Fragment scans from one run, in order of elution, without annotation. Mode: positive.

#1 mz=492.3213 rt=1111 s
419.200 50
421.228 34
435.316 39
436.215 227
447.312 33
456.305 47
457.300 40
474.284 215
475.271 999
475.917 76
483.738 53

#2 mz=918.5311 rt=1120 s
315.302 59
477.334 60
570.397 51
602.235 44
634.367 79
658.608 152
661.547 50
728.094 64
733.719 72
782.626 124
827.404 98
831.556 66
833.458 51
872.482 105
882.545 84
883.607 305
888.108 44
892.441 55
900.497 395
901.487 246
902.474 46
918.535 999

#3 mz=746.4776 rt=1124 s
184.007 323
291.196 38
561.266 76
599.336 471
605.572 337
617.330 999
655.376 576
673.320 374
685.580 44
703.488 32
711.441 621
728.345 141
729.494 276
730.900 33

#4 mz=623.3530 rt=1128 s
135.023 62
173.032 161
184.013 114
185.055 58
191.046 192
272.261 114
283.096 59
289.122 999
305.144 100
323.145 61
375.186 316
421.192 75
443.243 73
451.208 59
465.159 67
466.170 114
525.225 58
567.372 62
587.538 49
593.414 62
605.375 152
606.404 169

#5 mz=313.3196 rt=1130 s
183.097 30
201.062 41
257.110 204
267.182 48
268.243 999
268.845 72
295.188 116

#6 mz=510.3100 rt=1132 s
184.069 542
247.046 61
367.270 239
368.266 199
369.272 999
466.373 47
492.352 966
493.330 129

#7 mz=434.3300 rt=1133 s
333.224 999
334.222 534
363.227 651
364.244 402
403.321 109
404.325 120
415.304 134
416.315 205
417.259 33

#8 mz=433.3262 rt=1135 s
333.221 999
363.238 689
403.296 212
415.292 278

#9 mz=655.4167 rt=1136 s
183.986 95
259.099 135
298.263 73
581.348 96
599.321 332
600.284 38
625.576 42
637.392 999
638.134 172

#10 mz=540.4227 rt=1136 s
134.993 26
162.980 39
181.034 52
195.061 68
225.058 302
270.306 29
281.129 805
286.212 25
342.194 123
343.205 33
358.195 390
492.400 31
496.418 37
497.268 36
522.374 471
523.414 245
540.417 999

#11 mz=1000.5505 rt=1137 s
265.191 58
327.183 46
457.198 88
475.255 185
549.319 999
569.363 122
741.388 505
759.409 634
792.533 30
793.448 136
833.465 518
965.435 278
982.729 63

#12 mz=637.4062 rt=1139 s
108.139 68
160.811 67
219.173 107
259.168 912
260.170 79
286.247 50
356.046 61
436.684 53
637.408 999

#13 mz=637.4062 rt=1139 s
203.041 91
259.115 999
581.339 170

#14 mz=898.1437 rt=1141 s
339.963 117
524.100 999
542.084 96
880.977 104

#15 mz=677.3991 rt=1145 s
184.003 31
617.418 762
647.438 32
659.388 65
660.446 999

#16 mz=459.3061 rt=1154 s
219.139 38
264.176 57
290.061 310
292.164 59
308.187 42
311.182 336
325.174 326
336.235 51
339.235 261
353.242 93
366.269 321
367.220 71
383.248 999
383.951 31
385.336 35
396.225 666
399.242 32
403.213 642
413.296 131
423.340 45
441.323 270
442.311 887

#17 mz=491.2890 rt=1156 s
183.055 106
193.092 189
221.088 377
239.104 272
389.203 35
391.224 32
399.279 38
417.185 256
435.196 999
447.291 147
455.267 216
473.256 766

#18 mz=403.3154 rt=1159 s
143.081 46
251.149 299
303.224 90
311.220 55
315.208 429
321.216 49
329.199 33
333.220 999
343.203 56
347.128 101
385.231 211

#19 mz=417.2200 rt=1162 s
119.046 190
120.034 135
121.017 43
165.010 42
288.267 279
289.270 116
297.109 57
305.110 125
315.216 43
329.178 103
333.140 62
343.150 77
347.221 111
354.303 57
361.174 999
371.240 44
379.184 49
381.201 81
387.236 53
389.244 58
398.486 45
399.256 517

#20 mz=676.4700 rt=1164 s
184.038 84
529.359 39
545.305 59
546.281 359
547.282 555
564.345 58
584.345 33
585.437 145
601.516 39
602.450 403
603.350 999
604.054 59
641.413 267
658.475 160
659.408 899

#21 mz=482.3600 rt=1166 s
104.091 999
184.020 41
240.026 32
464.314 68
465.347 84

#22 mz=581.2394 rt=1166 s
180.797 52
194.855 55
208.237 54
233.232 59
239.046 82
333.406 60
337.023 460
365.447 55
393.085 476
394.083 79
442.126 64
469.116 328
470.121 75
525.179 999
526.186 180
581.242 687

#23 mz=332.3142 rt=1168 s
86.084 39
118.028 45
122.034 999
261.218 51
270.324 65
284.269 946
284.992 35
288.329 35
296.314 50
314.271 616
315.144 38

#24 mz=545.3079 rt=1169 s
184.010 42
323.131 49
433.172 59
471.264 83
485.309 119
486.283 61
489.250 319
517.340 42
527.321 999
528.370 804

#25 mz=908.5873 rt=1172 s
272.233 168
282.911 115
427.236 182
574.352 95
581.109 110
637.997 106
647.165 107
648.553 388
737.515 138
786.776 115
787.644 109
792.643 137
810.581 140
821.774 128
830.703 149
848.378 318
870.602 94
872.579 125
873.579 191
890.511 999
891.659 661
900.102 184

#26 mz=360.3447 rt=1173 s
122.110 57
255.253 36
298.278 999
299.250 61
304.257 706
342.290 300

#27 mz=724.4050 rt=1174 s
309.240 37
361.198 297
364.164 999
573.377 53
583.416 45
590.543 46
600.533 39
626.469 78
637.406 137
664.506 131
668.325 36
674.384 38
675.521 62
677.728 37
678.604 43
681.507 61
688.308 98
689.408 117
690.419 131
694.582 127
706.388 495
707.442 914

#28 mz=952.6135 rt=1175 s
299.043 87
637.255 81
692.497 133
693.447 101
770.380 84
786.176 72
796.952 95
801.571 117
867.522 529
882.608 80
892.788 352
893.594 85
896.551 503
897.486 120
898.417 111
906.668 103
908.609 207
916.400 84
917.565 257
931.900 81
934.476 788
935.636 999

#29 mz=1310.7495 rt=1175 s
602.181 149
674.441 137
814.482 736
815.917 135
1009.589 385
1057.172 281
1061.676 91
1086.010 214
1117.374 113
1174.746 499
1191.279 155
1265.464 999
1274.803 722
1281.093 466
1293.518 370

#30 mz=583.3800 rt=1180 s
219.107 999
526.185 130
527.211 806
566.378 33

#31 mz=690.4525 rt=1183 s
505.245 88
543.302 94
561.237 886
569.218 39
599.330 196
617.247 999
617.972 35
655.372 108
672.525 97
673.399 193
681.607 459

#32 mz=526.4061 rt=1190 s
211.027 54
267.106 45
326.158 84
344.176 999
385.266 81
469.102 57
470.117 134
471.160 37
508.333 76
509.375 56

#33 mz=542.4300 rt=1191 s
195.080 188
196.093 141
197.086 33
281.148 325
282.155 389
283.151 123
358.225 579
359.221 999
360.203 363
523.475 40
524.429 49
525.381 48
542.434 490

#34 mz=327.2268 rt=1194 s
133.092 53
135.001 78
175.020 48
211.114 79
215.088 62
239.066 55
245.089 95
250.963 258
253.194 78
257.118 44
267.228 71
269.126 73
270.174 72
271.097 591
281.179 168
283.162 98
285.106 136
291.246 91
299.263 205
308.261 120
309.162 999
310.247 48

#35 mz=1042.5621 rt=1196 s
289.112 148
493.237 553
573.290 138
737.206 43
759.470 30
777.388 999
857.454 358
909.508 59
927.446 80
1025.359 111

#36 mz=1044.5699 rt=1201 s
289.122 100
290.242 93
291.185 31
493.244 194
494.339 292
495.253 220
573.429 42
574.358 82
575.371 81
777.540 121
778.427 470
779.428 999
858.568 83
859.555 363
911.489 39
929.535 59
1026.579 61
1027.538 188
1044.581 83

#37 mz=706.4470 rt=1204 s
184.017 612
185.060 34
291.212 31
521.240 201
559.371 111
565.444 55
577.278 999
615.390 72
618.291 31
633.383 162
670.564 42
671.406 136
688.490 299
689.442 267

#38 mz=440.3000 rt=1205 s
284.273 89
285.279 242
286.272 105
397.263 31
420.385 41
421.309 999
422.279 753

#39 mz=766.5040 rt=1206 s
177.016 419
291.157 62
309.102 33
335.233 31
625.521 166
706.491 321
748.405 95
749.473 999

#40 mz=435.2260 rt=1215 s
305.070 45
323.085 184
361.139 251
379.132 999
379.761 45
417.230 145

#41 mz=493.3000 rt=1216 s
184.005 95
324.167 46
325.152 34
380.164 37
381.128 48
419.207 40
435.245 30
436.224 332
437.221 999
475.295 36
476.301 38

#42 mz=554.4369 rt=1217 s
270.248 33
295.140 892
324.177 38
354.185 58
356.235 38
372.218 999
413.257 278
506.436 64
510.414 83
536.471 288
537.400 99

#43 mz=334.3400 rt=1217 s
91.054 691
143.822 610
191.819 468
241.269 881
334.337 999

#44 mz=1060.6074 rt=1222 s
251.207 67
265.255 88
327.271 34
535.307 223
549.329 300
741.376 30
777.558 34
819.453 983
820.058 48
833.481 999
1025.541 32
1042.645 79
1043.572 273

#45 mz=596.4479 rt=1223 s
140.980 32
237.050 69
281.107 188
293.141 37
337.178 999
338.235 37
414.216 322
455.345 44
578.375 87
579.395 42

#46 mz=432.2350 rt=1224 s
270.280 103
273.251 53
279.137 71
289.061 380
320.871 241
322.881 147
331.317 64
333.285 53
349.197 138
350.278 64
361.170 188
362.156 81
376.191 228
395.278 62
396.245 84
403.251 116
404.292 101
413.338 92
414.244 438
415.220 999
423.132 57
432.231 185

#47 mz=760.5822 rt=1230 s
184.003 999
575.587 101
742.398 58
743.518 207

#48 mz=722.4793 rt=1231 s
177.019 999
221.037 39
291.170 84
309.186 33
335.206 52
661.424 32
662.451 193
704.458 72
705.463 958

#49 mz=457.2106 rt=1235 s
231.055 127
247.081 183
307.237 63
351.256 67
355.195 64
373.242 70
383.220 181
385.345 125
386.313 502
387.251 150
401.189 609
411.364 89
412.183 72
414.212 77
421.192 106
428.198 107
429.215 224
438.519 72
439.265 999
440.204 474
441.206 77
442.214 177

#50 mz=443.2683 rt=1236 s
155.062 31
288.251 87
316.155 40
317.122 38
368.171 37
369.185 53
373.159 32
386.210 75
387.193 999
388.173 65
397.298 49
407.251 30
415.276 33
424.258 64
425.262 305
426.251 52

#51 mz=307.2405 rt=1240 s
145.031 158
195.073 140
201.139 570
251.057 999
251.766 40
289.192 84
290.221 40

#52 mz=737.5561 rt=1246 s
184.055 84
263.257 443
471.152 79
477.335 89
552.578 209
607.223 97
625.243 114
639.546 258
663.275 80
667.489 126
677.179 202
681.393 222
691.614 138
694.392 88
701.362 306
702.406 128
707.363 171
709.390 81
719.414 999
720.416 850
721.480 91
728.663 100

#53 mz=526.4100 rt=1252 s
184.028 104
185.007 46
186.000 26
211.026 439
211.996 46
267.107 225
268.118 19
270.276 19
326.164 30
344.174 272
345.164 23
385.272 105
406.247 23
414.796 25
470.163 33
478.372 69
482.398 86
483.409 18
507.390 97
508.359 303
509.373 140
526.411 999

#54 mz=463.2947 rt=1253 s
333.114 30
351.155 45
389.187 665
407.184 999
407.858 39
445.277 596

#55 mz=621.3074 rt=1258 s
565.254 610
566.244 168
603.499 20
621.298 999

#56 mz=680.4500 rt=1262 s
177.016 146
178.026 97
179.105 40
183.992 999
624.323 47
662.487 147
663.456 167

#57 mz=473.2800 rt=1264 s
163.091 36
311.084 348
323.093 70
389.198 999
389.826 41
399.173 100
417.191 294
455.240 279

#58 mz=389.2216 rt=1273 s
129.036 351
137.012 51
241.154 54
269.305 62
270.214 101
279.026 69
298.276 206
314.250 96
315.172 450
319.124 64
329.229 58
331.402 64
332.287 941
333.181 999
343.246 105
345.305 58
351.273 61
353.296 123
361.228 93
370.290 174
371.237 706
372.177 111

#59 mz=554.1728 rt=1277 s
197.120 33
209.130 38
267.214 65
270.193 65
284.207 32
295.101 999
304.259 36
327.167 44
354.215 43
358.089 54
371.083 41
372.169 900
413.223 397
506.470 37
508.314 31
510.413 79
511.385 33
536.296 563
537.347 729

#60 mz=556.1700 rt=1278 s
197.116 42
241.075 48
270.218 699
270.926 37
295.118 57
296.180 75
297.122 999
304.261 51
360.230 177
372.255 31
373.201 75
374.180 173
415.263 235
500.347 81
537.761 74
538.477 107
539.370 197

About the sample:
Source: Homo sapiens
Acquired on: LTQ Orbitrap Velos
Preparation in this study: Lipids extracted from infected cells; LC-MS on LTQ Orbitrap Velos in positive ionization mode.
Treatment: icSARS-CoV infection
Method: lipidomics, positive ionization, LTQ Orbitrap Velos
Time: 0 h post-infection
Dose: MOI 5
Material: cells
Strain: 2B4
Project: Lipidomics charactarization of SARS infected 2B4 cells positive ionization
